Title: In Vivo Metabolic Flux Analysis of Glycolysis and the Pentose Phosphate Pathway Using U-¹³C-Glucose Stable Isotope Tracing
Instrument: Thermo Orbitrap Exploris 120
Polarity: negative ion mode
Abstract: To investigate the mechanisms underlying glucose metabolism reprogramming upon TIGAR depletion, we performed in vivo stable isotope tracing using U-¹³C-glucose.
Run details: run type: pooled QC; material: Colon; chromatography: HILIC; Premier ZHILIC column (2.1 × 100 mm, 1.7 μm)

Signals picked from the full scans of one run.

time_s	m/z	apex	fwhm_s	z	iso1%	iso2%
159	136.015	2.9e4	11	-	-	-
160	99.009	6.8e4	12	-	-	-
160	133.014	6.3e4	5	-	-	-
160	112.986	1.7e5	14	-	-	-
160	145.014	6.1e4	4	-	-	-
160	102.020	3.0e4	3	-	-	-
160	140.986	2.3e4	3	-	-	-
160	120.037	2.0e4	2	-	-	-
160	159.030	1.9e4	2	-	-	-
161	74.025	1.0e5	8	-	-	-
161	112.922	4.6e4	13	-	-	-
161	124.988	2.2e4	6	-	-	-
161	127.040	4.5e4	5	-	-	-
161	94.018	2.0e4	6	-	-	-
161	118.016	2.1e5	6	-	-	-
162	73.029	1.6e5	8	-	-	-
162	104.013	1.5e5	3	-	-	-
162	113.072	6.5e4	3	-	-	-
162	96.020	2.7e5	11	-	-	-
162	94.981	1.1e5	3	-	-	-
162	119.947	5.0e4	3	-	-	-
163	135.042	2.5e5	8	-	-	-
163	104.013	1.6e5	2	-	-	-
163	83.025	3.3e4	19	-	-	-
163	79.957	5.1e4	3	-	-	-
163	144.866	2.3e4	7	-	-	-
163	106.981	2.2e4	3	-	-	-
163	125.991	2.0e4	3	-	-	-
164	98.949	5.3e4	7	-	-	-
164	114.949	3.0e4	15	-	-	-
164	136.892	2.4e5	3	-	-	-
164	135.895	9.3e4	3	-	-	-
165	116.035	1.1e5	2	1	9	-
165	117.929	1.1e5	3	-	-	-
165	91.029	7.9e4	3	-	-	-
165	111.020	1.4e5	8	-	-	-
165	146.082	3.7e4	4	-	-	-
165	118.927	3.0e4	14	-	-	-
166	80.917	7.1e4	6	-	-	-
166	126.905	4.2e4	18	-	-	-
166	136.892	2.6e5	3	-	-	-
166	84.991	1.3e5	2	-	-	-
166	92.034	3.1e4	3	-	-	-
167	71.014	1.9e5	6	-	-	-
167	119.947	7.8e4	5	-	-	-
167	129.056	4.6e4	9	1	10	-
167	88.040	1.4e5	7	-	-	-
167	98.025	4.0e4	3	-	-	-
167	121.944	3.1e4	7	-	-	-
167	122.035	2.9e4	2	-	-	-
168	74.025	1.1e5	8	-	-	-
168	103.018	2.1e4	3	-	-	-
168	114.934	5.0e4	2	-	-	-
169	128.072	1.1e5	2	1	10	-
169	135.895	9.7e4	5	-	-	-
169	143.916	3.9e4	15	-	-	-
169	147.066	3.3e4	3	-	-	-
170	128.072	1.5e5	2	1	8	-
170	117.056	8.5e4	3	1	8	-
170	104.013	1.3e5	4	-	-	-
170	112.015	8.0e4	11	-	-	-
170	95.934	7.4e4	3	-	-	-
170	132.900	5.2e4	14	-	-	-
170	129.056	4.7e4	18	1	9	-
170	112.922	4.1e4	9	-	-	-
170	140.984	3.0e4	3	-	-	-
170	103.017	2.8e4	2	-	-	-
170	139.007	2.3e4	3	-	-	-
170	150.042	1.9e4	15	-	-	-
171	80.002	2.2e5	4	-	-	-
171	145.027	1.6e5	4	-	-	-
171	118.016	1.5e5	4	-	-	-
171	112.986	1.5e5	3	1	3	-
171	135.895	1.1e5	3	-	-	-
171	108.032	6.8e4	7	-	-	-
171	99.926	6.7e4	3	-	-	-
171	100.934	4.2e4	4	-	-	-
171	131.071	3.4e4	17	-	-	-
171	92.034	3.1e4	6	-	-	-
171	135.042	2.2e5	3	-	-	-
171	128.035	2.0e5	9	-	-	-
171	109.016	1.1e5	4	-	-	-
171	122.035	3.8e4	4	-	-	-
171	150.023	3.8e4	2	-	-	-
172	90.028	2.1e5	4	-	-	-
172	108.032	5.9e4	8	-	-	-
172	75.009	5.7e4	8	-	-	-
172	146.046	4.0e4	3	-	-	-
172	102.056	3.2e4	4	-	-	-
172	80.002	1.9e5	6	-	-	-
172	96.020	1.9e5	5	-	-	-
173	104.013	1.0e5	2	-	-	-
173	78.919	6.7e4	5	-	-	-
173	137.892	3.9e4	14	-	-	-
173	80.917	7.1e4	3	-	-	-
174	130.051	8.3e4	5	-	-	-
174	136.026	7.3e4	17	-	-	-
174	92.013	5.9e4	3	-	-	-
174	103.040	2.6e5	5	-	-	-
174	119.035	2.3e5	7	-	-	-
174	109.016	9.5e4	8	-	-	-
175	135.895	1.1e5	3	-	-	-
175	74.025	7.9e4	4	-	-	-
175	116.931	2.1e4	3	-	-	-
175	90.028	1.6e5	3	-	-	-
175	75.009	6.3e4	4	-	-	-
175	101.061	4.2e4	28	-	-	-
175	152.002	4.0e4	3	1	11	-
175	124.007	2.7e4	9	-	-	-
175	123.902	2.3e4	31	-	-	-
176	142.999	1.7e5	5	-	-	-
176	73.029	1.6e5	10	-	-	-
176	121.944	4.2e4	7	-	-	-
176	115.004	4.2e4	4	-	-	-
176	88.040	1.6e5	9	-	-	-
176	112.986	1.4e5	2	-	-	-
176	117.929	1.3e5	7	-	-	-
176	119.947	1.2e5	2	-	-	-
176	85.029	9.5e4	5	-	-	-
176	87.009	6.8e4	12	-	-	-
176	92.928	6.3e4	6	-	-	-
176	94.925	4.7e4	5	-	-	-
176	154.947	3.8e4	3	-	-	-
176	118.927	3.6e4	3	-	-	-
176	111.009	3.4e4	11	-	-	-
176	132.868	2.4e4	30	-	-	-
176	71.014	1.1e5	2	-	-	-
177	112.052	2.6e5	11	-	-	-
177	126.031	5.7e4	3	-	-	-
178	99.009	1.7e5	4	1	5	-
178	94.981	6.5e4	2	-	-	-
178	80.917	6.4e4	3	-	-	-
178	78.919	6.3e4	3	-	-	-
178	114.934	6.1e4	11	-	-	-
178	117.075	6.0e4	8	-	-	-
178	113.996	2.1e4	3	-	-	-
179	96.020	1.4e5	2	-	-	-
179	135.895	1.1e5	4	-	-	-
179	119.024	7.0e4	2	-	-	-
179	112.999	4.0e4	3	-	-	-
179	116.931	2.0e4	4	-	-	-
180	85.030	7.8e4	2	-	-	-
180	75.009	5.1e4	3	-	-	-
180	131.071	2.6e4	14	-	-	-
180	128.035	2.1e5	4	-	-	-
180	84.991	1.3e5	2	-	-	-
180	73.029	1.3e5	1	-	-	-
180	115.004	1.0e5	2	-	-	-
180	143.916	4.4e4	15	-	-	-
180	98.025	3.5e4	3	-	-	-
180	122.976	3.2e4	8	-	-	-
181	135.042	1.8e5	2	-	-	-
181	80.002	1.7e5	11	-	-	-
181	112.986	1.5e5	5	-	-	-
181	71.014	1.4e5	4	-	-	-
181	85.029	8.2e4	3	-	-	-
181	74.025	8.0e4	4	-	-	-
181	100.934	2.9e4	4	-	-	-
181	142.999	2.0e5	5	-	-	-
181	118.016	1.3e5	5	-	-	-
181	145.027	1.3e5	6	-	-	-
181	104.013	1.1e5	3	-	-	-
181	99.926	6.5e4	6	-	-	-
181	108.032	5.5e4	5	-	-	-
181	75.009	5.2e4	5	-	-	-
181	101.061	3.6e4	9	-	-	-
181	103.018	2.2e4	7	-	-	-
181	128.035	2.1e5	3	-	-	-
181	96.020	1.8e5	7	-	-	-
181	115.004	1.7e5	3	1	5	-
181	135.895	1.0e5	7	-	-	-
181	109.016	9.2e4	8	-	-	-
181	94.981	7.4e4	11	-	-	-
181	92.013	6.4e4	16	-	-	-
181	86.000	6.3e4	6	-	-	-
181	80.917	5.8e4	4	-	-	-
181	102.020	4.8e4	5	-	-	-
181	122.035	2.8e4	5	-	-	-
182	115.060	2.3e5	2	-	-	-
182	84.991	1.4e5	4	-	-	-
182	71.014	1.2e5	3	-	-	-
182	126.031	5.9e4	3	-	-	-
182	79.018	4.8e4	6	-	-	-
182	132.900	4.7e4	13	-	-	-
182	83.025	3.1e4	16	-	-	-
182	98.025	3.1e4	2	-	-	-
183	112.986	1.6e5	4	-	-	-
183	73.029	1.3e5	5	-	-	-
183	137.987	3.0e4	3	-	-	-
184	146.046	9.3e4	4	1	7	-
184	102.020	7.5e4	3	1	5	-
184	126.031	6.0e4	3	-	-	-
185	116.035	2.1e5	3	1	6	-
185	98.025	3.4e4	7	-	-	-
185	116.931	2.2e4	2	-	-	-
185	72.045	1.9e4	3	-	-	-
185	79.018	3.9e4	7	-	-	-
185	136.007	3.1e4	3	-	-	-
186	84.991	1.1e5	4	-	-	-
186	98.949	4.9e4	6	-	-	-
